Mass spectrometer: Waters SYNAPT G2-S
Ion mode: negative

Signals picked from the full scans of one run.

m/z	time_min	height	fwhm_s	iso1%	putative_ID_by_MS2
291.199	8.04	9.0e2	95	-
192.083	8.04	8.5e2	49	-
251.132	8.10	9.4e3	29	-
836.539	8.10	8.8e3	177	-
697.358	8.10	7.9e3	24	39
307.158	8.10	3.9e3	37	-
277.181	8.10	3.4e3	20	-
315.254	8.10	3.0e3	25	-
780.472	8.10	2.4e3	66	51
715.369	8.10	1.8e3	24	-
437.268	8.10	1.5e3	111	-
788.548	8.10	1.4e3	42	-
770.958	8.10	1.2e3	83	125
772.974	8.10	8.4e2	63	-
834.529	8.16	4.4e4	185	-	PS 40:6, C46H78NO10P [M-H]-
810.531	8.16	2.1e4	173	-
522.321	8.16	1.0e4	20	30
283.137	8.16	4.6e3	16	-
471.183	8.16	4.6e3	46	-
832.608	8.16	4.0e3	139	47
508.306	8.16	2.3e3	20	-
409.190	8.16	2.3e3	46	-
469.286	8.16	2.2e3	20	-
263.167	8.16	1.8e3	34	-
779.461	8.16	1.7e3	66	-
845.676	8.16	1.7e3	165	-
765.385	8.16	1.5e3	46	53
771.639	8.16	1.4e3	141	70
787.533	8.16	1.3e3	170	-
784.510	8.16	1.3e3	115	-
693.403	8.16	1.0e3	49	-
709.361	8.16	9.4e2	37	-
617.275	8.24	1.9e4	25	-
473.283	8.24	6.1e3	24	33
606.305	8.24	3.3e3	12	-
813.546	8.24	1.9e3	145	-
543.293	8.24	1.1e3	79	-
524.280	8.30	5.1e5	12	-
327.234	8.30	3.8e4	17	-
588.333	8.30	3.5e4	12	-	LPC 20:4, C28H50NO7P [M+HCOO]-
303.233	8.30	3.5e4	17	-
279.233	8.30	1.3e4	24	-
688.349	8.30	7.3e3	29	-
662.333	8.30	7.2e3	13	33
638.333	8.30	4.2e3	25	-
390.270	8.30	2.1e3	17	-
473.180	8.30	1.1e3	61	-
528.310	8.38	9.5e3	21	-
664.347	8.38	3.3e3	21	32
772.471	8.38	1.3e3	87	-
438.268	8.38	1.1e3	22	-
789.474	8.38	1.1e3	95	-
564.333	8.44	8.7e4	29	-	LPC 18:2, C26H50NO7P [M+HCOO]-
568.269	8.44	8.3e4	17	26
504.311	8.44	4.2e4	17	26
544.269	8.44	2.9e4	17	26	C26H44NO9P [M-H]-
293.213	8.44	2.6e4	12	18
835.533	8.44	2.3e4	182	-
295.228	8.44	2.2e4	17	17
527.298	8.44	9.9e3	25	-
615.352	8.44	8.4e3	24	22
566.290	8.44	4.2e3	17	-
786.530	8.44	2.6e3	157	-
594.280	8.44	2.2e3	21	-
730.321	8.44	1.6e3	21	-
152.996	8.44	1.1e3	34	-
513.313	8.44	1.0e3	17	-
381.229	8.44	1.0e3	29	-
720.472	8.44	8.8e2	99	-
614.335	8.52	7.0e4	33	-
520.267	8.52	4.2e3	17	-
788.537	8.52	3.3e3	70	-
725.390	8.52	3.3e3	34	-
489.278	8.52	2.6e3	21	31
571.289	8.52	2.2e3	26	-
838.557	8.52	2.2e3	170	46
335.226	8.52	1.6e3	21	-
736.367	8.52	1.3e3	12	-
265.148	8.58	7.4e5	12	11
498.931	8.58	2.6e5	12	-
297.153	8.58	2.0e5	29	15	C16H25O3S-
319.231	8.58	1.5e4	103	19
343.228	8.58	3.1e3	24	-
309.154	8.58	3.1e3	29	-
722.389	8.58	2.4e3	45	-
610.338	8.58	2.3e3	41	-
283.111	8.58	1.8e3	24	-
666.364	8.58	1.3e3	29	-
540.332	8.64	2.0e6	16	25
480.310	8.64	1.0e6	16	21
452.279	8.64	5.5e5	16	19	LPE 16:0, C21H44NO7P [M-H]-
255.233	8.64	5.8e4	16	-
640.348	8.64	2.1e4	12	-
772.519	8.64	1.4e4	16	-
608.320	8.64	9.2e3	21	-
183.012	8.64	4.1e3	29	-
409.237	8.64	1.6e3	50	-
789.550	8.64	1.2e3	128	-
277.185	8.73	3.9e5	26	12
595.290	8.73	3.1e4	17	32
643.290	8.73	2.4e4	26	-
592.327	8.73	2.2e4	13	-
528.311	8.73	1.1e4	13	-
281.249	8.73	7.3e3	17	-
546.282	8.73	6.1e3	13	-
698.357	8.73	3.3e3	17	-
345.172	8.73	3.1e3	29	-
736.404	8.73	2.5e3	26	41
648.352	8.73	2.5e3	21	50
750.421	8.73	2.2e3	29	-
778.416	8.73	1.7e3	26	-
752.398	8.73	1.7e3	34	-
744.408	8.73	1.6e3	33	-
395.247	8.73	1.5e3	21	-
766.418	8.73	1.3e3	36	-
652.349	8.73	1.1e3	55	-
619.290	8.79	8.3e5	13	28	LPI 20:4, C29H49O12P [M-H]-
566.347	8.79	1.2e5	13	25	LPC 18:1, C26H52NO7P [M+HCOO]-
478.295	8.79	1.2e5	13	22
506.326	8.79	5.7e4	13	-
680.379	8.79	1.3e4	17	-
634.336	8.79	6.3e3	17	-
620.357	8.79	5.8e3	21	-
723.376	8.79	4.3e3	41	46
698.391	8.79	3.9e3	17	-
798.535	8.79	3.6e3	29	-
710.389	8.79	3.3e3	29	-
694.395	8.79	2.8e3	38	56
606.342	8.79	2.7e3	38	-
734.390	8.79	2.0e3	29	-
622.337	8.79	1.5e3	50	-
704.379	8.79	1.2e3	50	-
749.392	8.79	1.0e3	41	-
776.402	8.79	9.1e2	21	-
437.222	8.87	9.1e4	26	-
632.358	8.87	4.3e4	13	30
748.406	8.87	1.4e4	17	-
720.410	8.87	1.0e4	13	-
660.352	8.87	9.5e3	17	40
624.352	8.87	8.1e3	24	31
688.384	8.87	5.6e3	22	-
618.342	8.87	5.0e3	26	-
580.326	8.87	4.2e3	13	-
638.367	8.87	4.0e3	50	40
668.378	8.87	3.5e3	21	-
646.338	8.87	2.5e3	21	-
760.405	8.87	1.2e3	41	-
738.387	8.87	1.1e3	50	-
750.390	8.87	1.1e3	36	-
321.242	8.87	1.1e3	22	-
701.354	8.87	9.7e2	99	-
716.378	8.87	8.9e2	43	-
572.296	8.87	8.8e2	50	-
820.461	8.87	8.5e2	29	-
848.427	8.87	8.5e2	26	-
806.499	8.93	1.2e4	133	53
564.331	8.93	9.5e3	21	-
652.382	8.93	7.8e3	33	-
762.421	8.93	6.1e3	17	40
674.368	8.93	5.3e3	17	-
706.394	8.93	3.8e3	25	47
748.503	8.93	2.8e3	83	-
692.378	8.93	2.3e3	17	-
774.422	8.93	1.6e3	33	-
792.434	8.93	9.1e2	53	-
562.316	9.01	2.4e4	12	-
650.368	9.01	1.5e4	12	40
590.346	9.01	7.4e3	21	-
700.385	9.01	6.7e3	25	45
676.384	9.01	6.6e3	16	46
686.369	9.01	5.9e3	21	-
788.436	9.01	5.8e3	16	40
812.540	9.01	4.7e3	178	-
664.383	9.01	4.7e3	21	39
542.289	9.01	3.9e3	29	-
724.405	9.01	3.5e3	12	-
682.393	9.01	3.3e3	24	44
728.413	9.01	3.2e3	41	-
818.445	9.01	2.0e3	33	48
802.454	9.01	1.5e3	29	74
718.395	9.01	1.4e3	41	-
764.400	9.01	1.2e3	29	-
784.445	9.01	1.1e3	42	63
821.511	9.01	1.1e3	45	-
807.395	9.01	1.1e3	128	59
642.363	9.07	2.4e4	12	32	C29H57NO12P-
295.228	9.07	1.2e4	17	-
672.388	9.07	6.4e3	21	42
760.440	9.07	6.0e3	12	-
595.289	9.07	5.5e3	17	-
604.361	9.07	4.3e3	17	-
742.429	9.07	4.3e3	25	-
658.373	9.07	2.2e3	17	-
734.425	9.07	2.0e3	21	-
746.426	9.07	1.9e3	17	-
800.433	9.07	1.5e3	25	-
741.417	9.07	1.5e3	24	-
832.460	9.07	1.4e3	29	-
732.410	9.07	1.3e3	24	-
848.476	9.07	1.0e3	41	-
838.449	9.07	8.5e2	74	-
568.362	9.13	4.5e5	16	-
480.310	9.13	2.2e5	12	22
283.264	9.13	1.6e4	16	-
636.350	9.13	1.2e4	16	-
548.297	9.13	6.0e3	24	-
602.347	9.13	5.8e3	12	-
800.547	9.13	2.3e3	16	-
594.342	9.13	2.0e3	24	-
847.530	9.13	1.5e3	29	-
691.402	9.13	1.5e3	33	-
744.445	9.13	1.5e3	32	-
778.452	9.13	1.1e3	116	-
787.460	9.13	1.0e3	140	-
794.450	9.13	9.8e2	21	-
620.358	9.21	1.4e4	17	39
506.325	9.21	1.3e4	20	-
634.373	9.21	1.2e4	13	-
726.397	9.21	7.7e3	33	-
708.409	9.21	5.2e3	12	44
828.473	9.21	4.3e3	29	58
839.488	9.21	2.8e3	50	-
692.413	9.21	2.5e3	37	-
716.414	9.21	2.1e3	29	-
786.457	9.21	1.9e3	41	54
648.388	9.21	1.7e3	25	-
817.473	9.21	1.6e3	20	-
748.440	9.21	1.1e3	24	-
749.518	9.21	1.1e3	41	-
555.274	9.27	2.8e4	13	-
824.473	9.27	1.1e4	25	44
360.222	9.27	1.0e4	20	21
844.499	9.27	7.7e3	44	47
740.414	9.27	7.0e3	29	-
840.469	9.27	6.9e3	25	47
842.482	9.27	6.3e3	33	52
834.478	9.27	3.7e3	20	47
762.420	9.27	3.4e3	17	-
820.501	9.27	3.2e3	17	-
674.369	9.27	2.9e3	13	-
662.402	9.27	2.3e3	13	-
818.482	9.27	2.3e3	25	-
719.468	9.27	2.0e3	95	-
689.388	9.27	1.8e3	41	-
676.419	9.27	1.8e3	29	-
836.491	9.27	1.6e3	25	-
762.456	9.27	1.6e3	41	-
840.502	9.27	1.4e3	61	-
804.467	9.27	1.3e3	37	50
686.402	9.27	1.3e3	37	-
327.233	9.35	2.5e6	13	-	C22H31O2-
427.158	9.35	2.4e5	13	-
702.400	9.35	9.4e3	42	45
632.358	9.35	6.8e3	12	-
660.388	9.35	3.3e3	17	-
134.894	9.35	2.8e3	20	-
712.420	9.35	1.5e3	37	-
680.414	9.35	9.2e2	20	-
303.233	9.41	2.0e6	17	18
403.158	9.41	1.7e5	17	-
690.396	9.41	1.1e4	20	-
297.244	9.41	7.1e3	17	-
494.326	9.41	6.9e3	20	-
606.378	9.41	6.0e3	17	-
674.404	9.41	6.0e3	20	-
846.515	9.41	3.8e3	42	51
323.169	9.41	3.6e3	61	24
816.470	9.41	3.3e3	34	-
646.374	9.41	3.0e3	17	-
459.295	9.41	3.0e3	32	33
730.431	9.41	2.6e3	25	-
800.473	9.41	2.2e3	29	42
718.430	9.41	1.6e3	41	-
766.432	9.41	1.6e3	41	-
696.407	9.41	1.4e3	46	-
439.274	9.41	1.1e3	29	-
749.510	9.41	1.0e3	187	-
812.583	9.41	1.0e3	20	-
279.234	9.49	1.6e6	16	-
116.928	9.49	4.8e4	16	-
808.551	9.49	4.2e4	58	48	C45H79NO9P-
566.291	9.49	2.4e4	16	31
507.275	9.49	2.2e4	16	25
745.504	9.49	1.6e4	61	41
183.012	9.49	1.4e4	32	-
784.550	9.49	1.0e4	66	49
700.421	9.49	9.2e3	20	40
806.535	9.49	9.0e3	63	44
604.363	9.49	8.8e3	17	-
772.480	9.49	8.7e3	24	-
407.212	9.49	6.6e3	16	-
117.929	9.49	5.0e3	16	-
768.447	9.49	4.9e3	16	45
832.550	9.49	4.7e3	83	42
789.511	9.49	4.7e3	25	48
765.512	9.49	4.3e3	20	-
365.237	9.49	4.0e3	24	-
723.499	9.49	3.6e3	136	53
769.504	9.49	3.6e3	49	63
482.207	9.49	3.5e3	16	-
848.532	9.49	3.0e3	37	47
771.518	9.49	2.8e3	49	-
786.516	9.49	2.7e3	20	-
761.479	9.49	2.5e3	34	-
773.534	9.49	2.4e3	82	65
795.524	9.49	2.4e3	37	-
799.671	9.49	2.3e3	133	56
377.274	9.49	2.3e3	32	32
748.524	9.49	2.3e3	61	34
794.571	9.49	2.3e3	58	66
794.536	9.49	2.2e3	41	55
770.460	9.49	2.1e3	32	34
712.649	9.49	1.9e3	12	-
829.646	9.49	1.9e3	79	65
776.476	9.49	1.9e3	32	-
671.467	9.49	1.9e3	66	45
118.927	9.49	1.8e3	16	-
114.934	9.49	1.6e3	12	-
793.501	9.49	1.6e3	41	-
831.495	9.49	1.4e3	29	-
779.491	9.49	1.4e3	32	-
275.169	9.49	1.3e3	20	-
489.150	9.49	1.3e3	16	-
780.518	9.49	1.2e3	102	63
818.533	9.49	1.2e3	75	-
743.608	9.49	1.2e3	78	-
758.533	9.49	1.1e3	65	-
758.478	9.49	1.1e3	16	-
359.146	9.49	1.1e3	16	-
788.547	9.49	1.1e3	41	-
321.212	9.49	1.1e3	29	-
339.200	9.49	1.1e3	180	-
821.536	9.49	1.0e3	45	-
463.290	9.49	9.7e2	37	-
780.447	9.49	9.6e2	17	-
311.170	9.55	1.1e6	32	15	C17H27O3S-
826.489	9.55	1.1e4	29	46
518.969	9.55	1.1e4	17	-
770.572	9.55	5.6e3	29	43
830.526	9.55	4.3e3	80	-
562.959	9.55	3.0e3	12	-
803.630	9.55	2.9e3	66	49
783.527	9.55	2.1e3	32	-
803.496	9.55	1.9e3	37	-
673.482	9.55	1.7e3	58	52
784.477	9.55	1.7e3	17	42
788.471	9.55	1.6e3	54	57
819.523	9.55	1.5e3	29	-
812.509	9.55	1.4e3	32	-
820.521	9.55	1.4e3	63	-
790.505	9.55	1.1e3	91	-
814.529	9.55	1.1e3	62	-
754.435	9.55	1.1e3	29	-
814.488	9.55	9.2e2	42	-
699.498	9.55	9.0e2	83	-
596.396	9.61	1.4e4	15	-
828.503	9.61	6.2e3	41	41
277.123	9.61	6.1e3	20	-
808.479	9.61	2.7e3	25	46
788.523	9.61	1.5e3	45	-
754.468	9.69	2.3e3	37	-
780.486	9.69	1.1e3	49	-
355.159	9.75	2.5e5	17	-
281.249	9.75	5.3e4	12	-
455.189	9.75	3.0e4	20	21
255.233	9.75	2.6e4	17	-
279.164	9.75	2.5e4	17	18
542.290	9.75	1.4e4	17	26
744.557	9.75	1.4e4	24	43
314.170	9.75	6.7e3	32	16
100.933	9.75	6.6e3	57	-
293.180	9.75	5.8e3	32	18
299.260	9.75	5.4e3	20	-
802.494	9.75	3.3e3	41	-
831.523	9.75	2.2e3	65	-
810.494	9.75	2.0e3	25	56
430.228	9.75	1.5e3	25	-
491.360	9.75	1.3e3	24	-
814.496	9.75	9.9e2	33	74
136.892	9.75	9.1e2	32	-
813.513	9.75	9.1e2	33	-
437.222	9.83	3.6e3	17	-
842.523	9.83	3.1e3	17	56
786.500	9.83	2.0e3	37	-
680.621	9.89	1.1e4	23	44
818.521	9.89	2.8e3	12	-
832.530	9.89	2.4e3	25	-
670.593	9.89	1.6e3	20	37
291.200	9.97	4.6e5	48	14
309.175	9.97	4.4e5	20	12
489.278	9.97	3.5e3	36	38
695.468	9.97	3.1e3	32	38
747.497	9.97	3.1e3	23	-
802.504	9.97	1.5e3	20	-
721.481	9.97	1.3e3	15	39
377.163	9.97	1.3e3	15	-
783.516	9.97	1.2e3	16	-
359.188	9.97	1.1e3	36	21
697.479	9.97	1.0e3	81	-
756.482	9.97	1.0e3	37	54
